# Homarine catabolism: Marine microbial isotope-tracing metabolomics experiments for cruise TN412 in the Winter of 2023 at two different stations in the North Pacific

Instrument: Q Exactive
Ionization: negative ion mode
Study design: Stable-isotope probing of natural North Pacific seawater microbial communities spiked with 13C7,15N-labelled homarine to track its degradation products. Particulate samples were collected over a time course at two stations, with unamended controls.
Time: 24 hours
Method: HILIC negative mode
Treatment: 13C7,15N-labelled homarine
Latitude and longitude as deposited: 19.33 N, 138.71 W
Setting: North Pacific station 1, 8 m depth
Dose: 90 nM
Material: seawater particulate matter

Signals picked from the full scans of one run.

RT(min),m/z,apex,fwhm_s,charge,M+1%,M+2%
13.45,144.056,4.2e4,10,-,-,-
13.45,94.029,3.5e4,6,-,-,-
13.45,138.910,2.2e4,7,-,-,-
13.47,86.024,6.7e4,15,-,-,-
13.47,406.902,2.9e4,8,-,-,-
13.48,214.082,1.5e5,24,-,-,-
13.48,99.925,4.9e4,60,-,-,-
13.48,78.918,3.6e4,27,-,-,-
13.51,163.062,1.0e5,13,-,-,-
13.51,133.051,8.0e4,19,-,-,-
13.51,61.004,5.5e4,12,-,-,-
13.51,187.062,4.0e4,12,-,-,-
13.51,78.958,3.4e4,5,-,-,-
13.51,138.940,2.8e4,8,-,-,-
13.53,90.009,6.8e4,20,-,-,-
13.53,124.051,6.3e4,16,-,-,-
13.53,71.013,5.1e4,15,-,-,-
13.53,283.629,4.4e4,39,-,-,-
13.54,260.961,5.2e4,7,-,-,-
13.54,112.984,3.1e4,6,-,-,-
13.56,81.045,9.7e4,7,-,-,-
13.56,101.023,9.5e4,26,-,-,-
13.56,150.066,8.7e4,14,-,-,-
13.56,138.066,7.0e4,11,-,-,-
13.56,186.078,6.5e4,20,-,-,-
13.56,108.019,5.6e4,15,-,-,-
13.56,121.040,4.3e4,18,-,-,-
13.56,149.046,3.7e4,14,-,-,-
13.56,157.011,3.4e4,14,-,-,-
13.56,215.010,2.8e4,10,-,-,-
13.58,145.013,8.9e4,13,-,-,-
13.58,194.988,4.4e4,8,-,-,-
13.58,152.046,2.8e4,7,-,-,-
13.59,89.023,2.5e5,8,-,-,-
13.59,154.995,2.3e5,8,-,-,-
13.59,61.027,8.3e4,7,-,-,-
13.61,61.036,6.8e4,8,-,-,-
13.62,177.040,1.2e5,11,-,-,-
13.62,159.029,3.9e4,15,-,-,-
13.62,72.992,3.2e4,5,-,-,-
13.64,171.067,8.9e4,12,-,-,-
13.64,212.017,5.5e4,68,-,-,-
13.64,250.948,4.2e4,35,-,-,-
13.64,96.008,3.2e4,14,-,-,-
13.64,195.905,2.9e4,7,-,-,-
13.64,184.967,2.6e4,9,-,-,-
13.68,199.170,4.8e4,46,-,-,-
13.68,288.887,4.3e4,32,-,-,-
13.68,123.901,3.2e4,9,-,-,-
13.70,61.027,8.6e4,34,-,-,-
13.70,96.987,3.6e4,14,-,-,-
13.72,166.957,1.3e5,128,-,-,-
13.72,141.000,1.1e5,7,-,-,-
13.72,137.940,9.6e4,71,-,-,-
13.72,215.009,2.5e4,7,-,-,-
13.73,334.896,7.8e4,62,-,-,-
13.73,212.132,5.4e4,51,-,-,-
13.73,224.930,3.5e4,5,-,-,-
13.73,178.933,3.0e4,7,-,-,-
13.75,146.965,7.0e4,66,-,-,-
13.75,118.926,4.5e4,20,-,-,-
13.75,226.933,2.9e4,11,-,-,-
13.76,93.017,2.7e4,14,-,-,-
13.78,95.975,4.0e4,22,-,-,-
13.78,116.079,2.3e4,17,-,-,-
13.79,135.970,3.3e4,37,-,-,-
13.79,118.941,2.9e4,12,-,-,-
13.81,63.999,8.2e4,116,-,-,-
13.81,290.902,2.8e4,10,-,-,-
13.83,61.004,7.0e4,12,-,-,-
13.83,138.910,3.1e4,11,-,-,-
13.84,188.939,2.4e5,126,-,-,-
13.84,194.939,3.9e4,23,-,-,-
13.84,138.940,3.1e4,43,-,-,-
13.86,204.913,9.3e4,126,-,-,-
13.86,171.138,4.6e4,76,-,-,-
13.86,272.019,4.3e4,74,-,-,-
13.89,377.983,3.5e4,10,-,-,-
13.90,131.034,8.1e4,12,-,-,-
13.90,197.006,3.4e4,8,-,-,-
13.92,115.920,4.3e4,33,-,-,-
13.92,199.170,3.7e4,8,-,-,-
13.93,144.975,5.1e4,74,-,-,-
13.95,211.278,3.3e4,32,-,-,-
13.97,179.055,1.7e5,9,-,-,-
13.97,61.007,3.3e4,5,-,-,-
13.98,350.870,4.3e4,13,-,-,-
14.00,103.003,2.2e5,13,-,-,-
14.00,109.040,1.0e5,7,-,-,-
14.00,107.035,9.2e4,14,-,-,-
14.00,132.056,6.4e4,11,-,-,-
14.00,224.930,3.2e4,10,-,-,-
14.01,143.107,1.3e5,179,-,-,-
14.01,146.024,5.2e4,76,-,-,-
14.01,122.033,2.8e4,17,-,-,-
14.04,115.003,1.1e5,13,-,-,-
14.04,137.027,7.9e4,10,-,-,-
14.04,74.993,5.9e4,33,-,-,-
14.06,61.003,6.8e4,8,-,-,-
14.06,114.935,3.7e4,7,-,-,-
14.09,98.966,3.6e4,10,-,-,-
14.09,165.040,3.3e4,34,-,-,-
14.11,61.006,4.1e4,5,-,-,-
14.11,120.971,4.1e4,22,-,-,-
14.11,95.975,3.7e4,22,-,-,-
14.12,68.013,4.8e4,7,-,-,-
14.12,133.032,3.1e4,15,-,-,-
14.14,117.018,2.8e4,8,-,-,-
14.15,138.019,7.7e4,82,-,-,-
14.15,199.170,4.0e4,14,-,-,-
14.15,138.910,3.5e4,15,-,-,-
14.17,71.013,5.2e4,34,-,-,-
14.18,61.017,1.0e5,8,-,-,-
14.18,256.236,4.1e4,57,-,-,-
14.18,288.887,3.5e4,12,-,-,-
14.18,254.919,3.4e4,7,-,-,-
14.22,222.915,1.9e5,126,-,-,-
14.22,180.958,8.0e4,46,-,-,-
14.22,289.033,6.6e4,17,-,-,-
14.22,181.014,5.3e4,12,-,-,-
14.22,400.868,4.8e4,51,-,-,-
14.22,406.903,2.5e4,8,-,-,-
14.22,118.008,2.4e4,5,-,-,-
14.23,205.159,1.2e5,218,-,-,-
14.23,328.879,9.8e4,48,-,-,-
14.23,244.906,6.4e4,126,-,-,-
14.23,226.934,3.4e4,23,-,-,-
14.23,147.029,2.3e4,9,-,-,-
14.25,167.057,4.4e4,38,-,-,-
14.25,212.134,3.4e4,14,-,-,-
14.26,61.027,7.9e4,34,-,-,-
14.26,61.004,7.4e4,21,-,-,-
14.26,118.926,4.1e4,7,-,-,-
14.26,172.970,3.6e4,18,-,-,-
14.26,314.886,3.5e4,22,-,-,-
14.26,178.934,2.7e4,13,-,-,-
14.29,154.959,2.9e4,13,-,-,-
14.31,112.984,3.5e4,36,-,-,-
14.32,184.937,6.9e4,25,-,-,-
14.32,212.131,4.0e4,15,-,-,-
14.32,68.013,3.9e4,7,-,-,-
14.32,131.034,3.7e4,10,-,-,-
14.34,123.901,2.8e4,8,-,-,-
14.36,283.629,4.3e4,24,-,-,-
14.36,328.925,4.1e4,19,-,-,-
14.37,92.024,3.9e4,28,-,-,-
14.43,93.033,1.9e5,219,-,-,-
14.43,256.236,4.5e4,8,-,-,-
14.43,61.010,3.9e4,9,-,-,-
14.45,117.018,3.1e4,30,-,-,-
14.47,99.925,6.8e4,80,-,-,-
14.47,86.024,3.4e4,28,-,-,-
14.48,151.039,6.0e4,21,-,-,-
14.50,114.933,7.1e4,73,-,-,-
14.50,140.965,5.3e4,39,-,-,-
14.50,283.638,5.3e4,219,-,-,-
14.50,250.948,4.9e4,25,-,-,-
14.50,235.121,4.4e4,38,-,-,-
14.51,61.017,1.0e5,22,-,-,-
14.51,65.013,5.1e4,6,-,-,-
14.51,165.040,2.8e4,5,-,-,-
14.51,116.958,2.8e4,38,-,-,-
14.53,200.986,8.7e4,8,-,-,-
14.53,118.008,3.6e4,19,-,-,-
14.54,178.902,4.7e4,37,-,-,-
14.54,288.887,3.9e4,11,-,-,-
14.54,115.920,3.7e4,34,-,-,-
14.54,95.975,3.6e4,9,-,-,-
14.54,167.057,3.5e4,30,-,-,-
14.54,222.969,3.3e4,7,-,-,-
14.54,268.925,3.0e4,7,-,-,-
14.56,61.027,8.3e4,35,-,-,-
14.57,212.876,3.6e4,8,-,-,-
14.57,99.988,3.6e4,5,-,-,-
14.59,143.107,1.2e5,39,-,-,-
14.59,168.049,2.3e4,8,-,-,-
14.61,171.138,5.0e4,48,-,-,-
14.62,256.236,4.7e4,26,-,-,-
14.62,157.011,4.0e4,37,-,-,-
14.64,214.081,1.6e5,10,-,-,-
14.64,206.046,5.0e4,42,-,-,-
14.65,262.908,1.2e5,80,-,-,-
14.67,123.901,3.2e4,8,-,-,-
14.67,314.886,2.9e4,8,-,-,-
14.68,138.910,4.1e4,30,-,-,-
14.70,238.889,3.6e4,8,-,-,-
14.70,199.170,3.4e4,12,-,-,-
14.70,133.032,3.2e4,17,-,-,-
14.70,114.935,2.7e4,6,-,-,-
14.72,109.040,1.0e5,5,-,-,-
14.72,107.035,9.2e4,7,-,-,-
14.72,132.056,4.6e4,6,-,-,-
14.72,146.024,4.1e4,25,-,-,-
14.72,165.019,3.5e4,13,-,-,-
14.72,138.940,3.1e4,23,-,-,-
14.73,61.003,8.5e4,12,-,-,-
14.73,98.966,5.0e4,42,-,-,-
14.73,272.019,3.6e4,28,-,-,-
14.75,156.942,2.4e5,128,-,-,-
14.75,246.930,5.7e4,13,-,-,-
14.75,212.133,4.0e4,16,-,-,-
14.75,211.278,3.4e4,17,-,-,-
14.76,224.930,3.1e4,10,-,-,-
14.78,149.008,1.4e5,14,-,-,-
14.78,212.132,4.8e4,22,-,-,-
14.78,120.971,3.6e4,25,-,-,-
14.78,178.933,2.9e4,12,-,-,-
14.79,250.948,3.8e4,16,-,-,-
14.81,117.928,1.4e5,92,-,-,-
14.82,74.024,5.1e4,95,-,-,-
14.82,254.919,4.3e4,37,-,-,-
14.82,78.918,3.6e4,14,-,-,-
14.82,96.987,3.0e4,8,-,-,-
14.84,94.992,2.1e5,79,-,-,-
14.86,223.046,8.2e4,8,-,-,-
14.86,87.008,5.1e4,22,-,-,-
14.89,157.123,1.3e5,220,-,-,-
14.89,114.935,2.8e4,7,-,-,-
14.92,222.968,1.5e5,5,-,-,-
14.92,262.961,6.2e4,5,-,-,-
14.92,116.958,2.4e4,9,-,-,-
14.93,224.906,7.0e4,4,-,-,-
14.93,74.993,6.5e4,41,-,-,-
14.95,158.934,2.2e5,4,-,-,-
14.95,109.040,1.1e5,5,-,-,-
14.95,168.980,5.4e4,11,-,-,-
14.95,132.056,4.6e4,6,-,-,-
14.97,83.024,1.2e5,4,-,-,-
14.98,129.091,1.0e5,162,-,-,-
15.00,61.115,2.5e5,5,-,-,-
15.26,330.842,2.2e5,20,-,-,-
15.27,101.060,2.0e5,101,-,-,-
15.27,198.919,1.9e5,9,-,-,-
15.34,75.008,2.5e5,10,-,-,-
15.37,236.884,1.7e5,11,-,-,-
15.42,276.842,1.9e5,14,-,-,-
15.42,143.107,1.8e5,101,-,-,-
15.42,254.894,1.4e5,10,-,-,-
15.42,61.027,1.3e5,11,-,-,-
15.42,205.159,1.2e5,258,-,-,-
15.45,259.840,2.8e5,28,-,-,-
15.47,226.935,6.6e4,4,-,-,-
15.48,214.080,1.9e5,19,-,-,-
15.48,83.024,1.5e5,12,-,-,-
15.48,109.040,1.3e5,9,-,-,-
15.48,249.970,8.9e4,16,-,-,-
15.48,91.029,8.8e4,13,-,-,-
15.51,470.898,7.5e4,13,-,-,-
15.55,338.855,7.2e4,12,-,-,-
15.55,314.866,6.5e4,19,-,-,-
15.55,148.954,4.0e4,6,-,-,-
15.56,220.939,1.5e5,9,-,-,-
15.56,218.905,1.3e5,31,-,-,-
15.56,61.002,1.2e5,8,-,-,-
15.56,434.827,9.3e4,22,-,-,-
15.58,98.966,9.1e4,10,-,-,-
15.59,298.917,5.0e4,7,-,-,-
15.59,283.630,4.6e4,12,-,-,-
15.61,100.932,6.9e4,10,-,-,-
15.61,78.918,4.7e4,5,-,-,-
15.63,115.920,5.2e4,31,-,-,-
15.63,197.885,4.8e4,7,-,-,-
15.63,218.885,4.1e4,25,-,-,-
15.64,154.965,5.2e4,5,-,-,-
15.66,107.035,2.7e5,8,-,-,-
15.66,132.056,9.5e4,8,-,-,-
15.67,214.080,1.7e5,78,-,-,-
15.67,61.027,9.3e4,16,-,-,-
15.67,98.966,5.8e4,7,-,-,-
15.67,576.757,4.6e4,9,-,-,-
15.67,436.803,3.5e4,9,-,-,-
15.69,179.882,4.6e4,15,-,-,-
15.71,87.008,5.3e4,48,-,-,-
15.72,492.880,8.9e4,28,-,-,-
15.72,135.035,3.2e4,6,-,-,-
15.74,173.008,7.8e4,10,-,-,-
15.74,612.828,5.5e4,14,-,-,-
15.74,226.934,4.0e4,18,-,-,-
15.74,124.015,3.1e4,9,-,-,-
15.75,98.966,6.7e4,15,-,-,-
15.77,117.091,9.4e4,36,-,-,-
15.77,256.236,3.6e4,18,-,-,-
15.78,189.040,4.1e4,5,-,-,-
15.78,197.885,3.3e4,7,-,-,-
15.81,214.082,1.5e5,9,-,-,-
15.81,61.005,6.0e4,11,-,-,-
15.83,528.951,5.0e4,25,-,-,-
15.83,308.048,3.4e4,9,-,-,-
15.83,112.985,2.3e4,7,-,-,-
15.86,456.809,1.3e5,34,-,-,-
15.86,283.629,4.0e4,36,-,-,-
15.86,338.854,3.3e4,19,-,-,-
15.88,61.027,7.2e4,17,-,-,-
15.88,232.874,6.9e4,34,-,-,-
15.88,472.773,4.0e4,9,-,-,-
15.89,358.841,8.4e4,36,-,-,-
15.89,254.857,8.0e4,13,-,-,-
15.89,95.979,4.9e4,8,-,-,-
15.89,151.039,4.7e4,10,-,-,-
15.89,80.011,3.1e4,13,-,-,-
15.91,576.757,3.1e4,4,-,-,-
15.92,260.873,1.2e5,49,-,-,-
15.92,118.008,2.6e4,10,-,-,-
15.94,152.917,1.4e5,76,-,-,-
15.94,92.024,5.0e4,12,-,-,-
15.94,478.790,5.0e4,21,-,-,-
15.96,238.891,1.9e5,40,-,-,-
15.96,117.018,1.5e5,11,-,-,-
15.96,374.805,3.1e4,15,-,-,-
15.97,74.993,4.2e4,25,-,-,-
15.99,146.024,4.3e4,25,-,-,-
15.99,136.939,4.2e4,40,-,-,-
15.99,80.916,3.5e4,21,-,-,-
16.00,161.008,4.9e4,9,-,-,-
16.00,380.823,3.5e4,20,-,-,-
16.00,190.998,3.1e4,11,-,-,-
16.02,121.028,1.5e5,100,-,-,-
16.02,165.019,1.1e5,12,-,-,-
16.03,209.009,2.4e5,11,-,-,-
16.03,214.081,1.7e5,6,-,-,-
16.03,212.876,4.0e4,10,-,-,-
16.03,149.008,3.8e4,32,-,-,-
16.05,120.937,5.1e4,34,-,-,-
16.05,147.008,4.2e4,13,-,-,-
16.06,143.915,3.9e4,38,-,-,-
16.08,191.019,1.0e5,19,-,-,-
16.08,205.035,9.3e4,13,-,-,-
16.08,135.970,3.8e4,6,-,-,-
16.10,61.027,6.9e4,14,-,-,-
16.10,211.278,3.5e4,16,-,-,-
16.15,96.976,4.7e4,21,-,-,-
16.16,141.000,1.0e5,28,-,-,-
16.16,61.027,7.6e4,11,-,-,-
16.16,156.939,4.6e4,120,-,-,-
16.18,86.024,2.8e4,9,-,-,-
16.19,184.937,2.8e4,8,-,-,-
16.21,109.040,1.0e5,7,-,-,-
16.21,256.236,3.7e4,14,-,-,-
16.21,308.048,3.5e4,20,-,-,-
16.21,96.008,2.6e4,7,-,-,-
16.21,124.019,2.3e4,7,-,-,-
16.23,228.070,2.4e4,9,-,-,-
16.24,61.017,1.1e5,16,-,-,-
16.24,95.951,5.1e4,54,-,-,-
16.24,134.915,4.9e4,45,-,-,-
16.26,294.849,3.8e4,23,-,-,-
16.26,240.880,3.0e4,6,-,-,-
16.26,133.013,2.9e4,21,-,-,-
16.27,158.934,2.7e5,83,-,-,-
16.27,151.039,4.1e4,26,-,-,-
16.27,312.894,3.4e4,12,-,-,-
16.27,254.919,3.2e4,8,-,-,-
16.29,312.856,2.5e4,12,-,-,-
16.31,114.935,3.6e4,14,-,-,-
16.31,386.034,2.5e4,6,-,-,-
16.31,360.821,2.3e4,12,-,-,-
16.34,61.027,7.1e4,25,-,-,-
16.34,234.872,7.0e4,23,-,-,-
16.34,162.893,5.5e4,14,-,-,-
16.34,242.873,3.7e4,17,-,-,-
16.34,159.893,3.5e4,26,-,-,-
16.36,236.870,3.9e4,18,-,-,-
16.38,61.036,7.6e4,52,-,-,-
16.38,238.870,6.8e4,15,-,-,-
16.38,330.871,3.7e4,8,-,-,-
16.39,240.871,9.7e4,16,-,-,-
16.39,237.871,6.2e4,20,-,-,-
16.39,160.892,4.4e4,13,-,-,-
16.39,226.933,3.3e4,21,-,-,-
16.41,199.170,4.5e4,74,-,-,-
16.41,239.871,4.2e4,14,-,-,-
16.41,156.894,3.4e4,16,-,-,-
16.45,102.055,4.8e4,45,-,-,-
16.47,78.918,3.2e4,25,-,-,-
16.48,165.040,3.1e4,9,-,-,-
16.50,337.906,5.7e4,32,-,-,-
16.55,76.969,1.1e5,168,-,-,-
16.55,98.965,4.2e4,16,-,-,-
16.55,174.908,4.0e4,79,-,-,-
16.55,212.876,3.9e4,21,-,-,-
16.55,232.874,3.3e4,27,-,-,-
16.55,149.008,2.9e4,9,-,-,-
16.55,116.958,2.5e4,13,-,-,-
16.57,294.849,5.1e4,23,-,-,-
16.57,136.891,4.5e4,50,-,-,-
16.57,86.024,3.8e4,15,-,-,-
16.57,143.915,2.9e4,17,-,-,-
16.58,300.866,4.0e4,50,-,-,-
16.58,324.854,3.2e4,11,-,-,-
16.60,192.910,1.1e5,80,-,-,-
16.60,264.899,8.1e4,48,-,-,-
16.60,80.916,3.7e4,24,-,-,-
16.60,140.965,2.9e4,16,-,-,-
16.61,87.044,2.3e5,168,-,-,-
16.61,107.035,7.7e4,15,-,-,-
16.61,176.932,3.7e4,71,-,-,-
16.63,214.081,1.6e5,11,-,-,-
16.63,224.906,1.5e5,89,-,-,-
16.63,184.937,5.5e4,56,-,-,-
16.63,114.935,3.0e4,12,-,-,-
